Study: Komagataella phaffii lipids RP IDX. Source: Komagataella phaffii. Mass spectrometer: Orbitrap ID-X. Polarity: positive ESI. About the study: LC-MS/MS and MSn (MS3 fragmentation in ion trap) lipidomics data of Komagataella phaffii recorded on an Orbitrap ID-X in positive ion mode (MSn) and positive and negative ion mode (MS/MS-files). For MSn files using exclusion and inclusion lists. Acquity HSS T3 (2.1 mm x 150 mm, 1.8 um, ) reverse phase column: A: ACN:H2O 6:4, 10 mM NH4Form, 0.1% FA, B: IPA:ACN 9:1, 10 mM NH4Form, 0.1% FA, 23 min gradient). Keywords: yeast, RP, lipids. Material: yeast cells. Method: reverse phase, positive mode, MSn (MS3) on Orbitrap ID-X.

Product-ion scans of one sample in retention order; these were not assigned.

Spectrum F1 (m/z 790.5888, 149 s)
mz,intensity
265.0800,66
315.1631,67
397.2610,93
547.4310,52
591.3611,112
654.7780,132
676.7550,47
722.6830,76
773.0670,64
773.5621,999
773.9681,184
774.5640,62

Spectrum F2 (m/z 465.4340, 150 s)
mz,intensity
68.9880,73
70.9820,635
73.0370,53
89.0490,999
133.1080,488
177.1340,59

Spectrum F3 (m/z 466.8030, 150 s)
mz,intensity
68.9620,62
70.9960,291
72.0370,176
85.0670,337
89.0601,999
90.0680,165
133.0530,468
134.0400,92
177.0550,53
430.3470,67

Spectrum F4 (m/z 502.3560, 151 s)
mz,intensity
81.0210,44
86.0551,999
89.0080,105
95.0680,81
124.9930,206
133.1250,45
163.0340,471
180.9700,145
279.8401,45
443.3890,225
444.1990,91

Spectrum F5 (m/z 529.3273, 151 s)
mz,intensity
129.1060,51
133.0721,999
149.0670,231
152.9471,61
165.2001,49
171.0580,325
189.1290,237
190.1210,63
291.2540,41
337.2331,117
359.1650,63
485.3360,118

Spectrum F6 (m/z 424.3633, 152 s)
mz,intensity
89.0841,250
133.0480,311
177.1070,79
195.1270,40
238.8240,48
239.1581,999
407.2910,78

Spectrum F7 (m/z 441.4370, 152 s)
mz,intensity
89.0341,747
93.0851,87
119.1100,52
121.0311,999
133.1131,251
135.0551,60
147.1051,142
149.0970,78
163.0491,62
165.0591,296
247.2100,291
291.2420,61

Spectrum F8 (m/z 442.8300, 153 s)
mz,intensity
70.9990,493
72.0180,120
89.0701,803
90.1210,182
93.0510,78
94.0660,73
121.0790,999
122.0221,531
133.0820,249
134.0810,140
147.1620,118
148.0430,107
149.0070,92
165.0220,232
166.1550,187
247.2500,135
248.2720,241
292.2540,110

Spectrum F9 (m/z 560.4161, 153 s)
mz,intensity
86.9640,53
89.1060,244
121.0450,119
133.0760,550
165.1181,228
177.0531,180
209.1320,94
221.1411,47
261.1681,67
305.2630,347
309.3620,49
315.2790,94
349.2330,106
359.1591,49
403.2820,573
543.3571,999
543.8901,57
544.3320,44

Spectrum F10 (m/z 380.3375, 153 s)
mz,intensity
89.0711,246
133.0820,185
177.1671,42
195.1001,999
363.2600,67

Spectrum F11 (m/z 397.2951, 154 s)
mz,intensity
71.0331,165
85.0850,90
89.0500,283
121.1150,376
133.1250,191
165.0060,344
177.0670,50
183.1990,45
209.1991,147
227.1330,51
247.1040,43
271.1740,999
291.3480,87

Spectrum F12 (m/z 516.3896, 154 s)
mz,intensity
71.0771,151
89.0760,423
120.9670,195
133.0401,598
149.0791,155
163.0240,88
165.1071,458
170.9740,84
177.0040,213
189.0450,52
209.0681,238
261.1681,77
305.3450,480
349.2230,65
359.2170,999
485.4131,89
498.9901,93
499.3890,973
